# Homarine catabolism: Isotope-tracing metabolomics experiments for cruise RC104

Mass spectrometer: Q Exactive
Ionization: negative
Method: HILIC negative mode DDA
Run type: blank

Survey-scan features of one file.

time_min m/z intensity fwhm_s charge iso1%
4.89 334.8959 1.2e4 24 - -
4.93 212.0179 3.7e4 20 - -
4.93 207.0880 1.2e4 11 - -
4.95 65.0132 3.8e4 7 - -
4.95 61.0164 2.0e4 14 - -
4.95 65.9972 1.9e4 36 - -
4.95 213.5127 1.4e4 17 - -
4.98 96.9761 6.9e4 209 - -
5.00 94.0285 1.5e4 47 - -
5.00 98.9325 1.4e4 22 - -
5.02 212.0253 1.3e4 16 - -
5.02 95.9843 1.3e4 38 - -
5.05 108.9952 3.9e4 16 - -
5.05 134.0461 1.5e4 25 - -
5.05 61.0034 1.5e4 30 - -
5.06 61.0360 3.0e4 20 - -
5.09 118.0398 2.3e4 14 - -
5.09 180.8391 2.2e4 26 - -
5.09 143.0703 1.3e4 28 - -
5.09 294.1791 1.3e4 37 - -
5.11 145.0508 3.9e4 9 - -
5.11 215.0993 2.4e4 53 - -
5.11 116.9583 2.4e4 29 - -
5.11 154.9463 1.5e4 24 - -
5.13 215.0820 2.3e4 62 - -
5.15 61.1149 6.8e4 9 - -
5.15 180.8390 2.1e4 8 - -
5.17 151.0060 1.7e4 18 - -
5.25 61.0020 2.0e4 40 - -
5.25 163.0754 1.8e4 24 - -
5.26 172.9570 4.6e4 174 - -
5.26 178.8421 3.8e4 28 - -
5.26 134.8638 1.4e4 17 - -
5.26 118.9408 1.2e4 11 - -
5.29 273.9167 2.0e4 39 - -
5.29 61.0255 1.5e4 21 - -
5.31 126.9038 5.5e4 16 - -
5.31 176.8424 4.6e4 25 - -
5.31 132.8667 2.2e4 69 - -
5.33 207.0657 8.2e4 55 - -
5.33 101.0231 1.4e4 16 - -
5.35 212.0251 2.2e4 42 - -
5.35 184.0066 2.0e4 9 - -
5.35 265.1572 1.2e4 48 - -
5.38 212.1312 4.6e4 66 - -
5.40 207.9444 2.7e4 65 - -
5.40 355.1871 2.2e4 12 - -
5.40 251.0315 1.7e4 19 - -
5.42 132.0192 1.2e4 24 - -
5.44 252.9298 3.2e4 22 - -
5.44 61.0256 2.1e4 47 - -
5.44 138.0661 1.9e4 14 - -
5.47 149.0597 1.3e4 16 - -
5.49 212.0183 4.8e4 15 - -
5.49 61.9787 2.8e4 19 - -
5.49 186.9575 2.4e4 11 - -
5.49 159.0666 2.0e4 10 - -
5.49 65.9972 1.9e4 18 - -
5.51 249.8927 3.0e4 32 - -
5.51 221.8740 1.9e4 8 - -
5.51 124.0003 1.7e4 10 - -
5.54 245.8944 1.0e5 41 - -
5.54 92.0241 4.2e4 26 - -
5.54 212.1226 2.2e4 48 - -
5.54 62.1133 2.1e4 20 - -
5.54 61.8611 2.0e4 8 - -
5.54 186.0776 1.7e4 7 - -
5.54 211.7863 1.7e4 58 - -
5.54 304.0856 1.5e4 12 - -
5.54 117.0545 1.4e4 40 - -
5.56 141.0003 9.4e4 94 - -
5.56 145.0508 4.6e4 23 - -
5.56 161.9126 4.4e4 23 - -
5.56 65.0132 3.6e4 23 - -
5.56 111.0551 3.1e4 28 - -
5.56 130.0398 2.9e4 6 - -
5.56 110.0347 2.8e4 15 - -
5.56 97.0395 2.6e4 16 - -
5.56 339.9268 2.5e4 27 - -
5.56 133.0506 2.0e4 8 - -
5.56 156.9954 1.9e4 19 - -
5.56 417.8722 1.8e4 8 - -
5.56 61.0075 1.7e4 21 - -
5.56 61.0039 1.7e4 21 - -
5.56 61.0199 1.6e4 21 - -
5.56 160.0142 1.3e4 26 - -
5.58 231.9430 7.8e4 38 - -
5.58 124.9828 6.8e4 19 - -
5.58 316.9207 6.5e4 27 - -
5.58 225.9260 4.1e4 24 - -
5.58 401.8983 3.1e4 18 - -
5.58 251.8896 2.4e4 22 - -
5.58 332.8948 1.4e4 22 - -
5.60 199.1696 3.4e4 87 - -
5.60 186.9049 3.4e4 19 - -
5.60 203.8615 2.4e4 28 - -
5.60 247.8919 2.1e4 19 - -
5.60 205.8611 2.1e4 23 - -
5.60 146.0712 1.6e4 16 - -
5.60 91.9798 1.2e4 19 - -
